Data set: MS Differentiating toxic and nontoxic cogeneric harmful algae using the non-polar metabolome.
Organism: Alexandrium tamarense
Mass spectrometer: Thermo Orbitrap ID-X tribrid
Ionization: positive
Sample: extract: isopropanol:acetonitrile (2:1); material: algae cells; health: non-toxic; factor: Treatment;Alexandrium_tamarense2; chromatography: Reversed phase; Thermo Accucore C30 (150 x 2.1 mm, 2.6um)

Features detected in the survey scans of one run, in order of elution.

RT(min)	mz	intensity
2.44	583.415	4.1e6
2.44	577.350	3.3e6
2.44	408.308	2.9e6
2.44	582.458	2.5e6
2.44	587.413	2.3e6
2.44	712.590	2.3e6
2.44	918.609	1.5e6
2.44	669.434	1.3e6
2.44	745.508	1.2e6
2.44	902.615	1.1e6
2.44	660.424	1.0e6
2.44	702.494	1.0e6
2.44	744.541	9.7e5
2.44	477.319	9.6e5
2.44	654.437	9.0e5
2.44	497.324	7.4e5
2.44	734.559	7.2e5
2.44	659.392	7.2e5
2.44	990.579	6.7e5
2.44	631.418	6.6e5
2.44	730.568	6.6e5
2.44	572.395	4.2e6
2.44	778.502	3.2e6
2.44	735.556	3.1e6
2.44	740.552	2.7e6
2.44	379.282	2.1e6
2.44	730.600	2.0e6
2.44	657.455	1.3e6
2.44	716.548	1.3e6
2.44	543.387	1.3e6
2.44	686.542	1.2e6
2.44	739.527	8.3e5
2.44	384.347	8.2e5
2.44	812.589	8.2e5
2.44	228.196	8.2e5
2.44	628.195	8.1e5
2.44	364.342	7.5e5
2.44	900.598	7.1e5
2.44	347.316	6.9e5
2.44	711.593	6.8e5
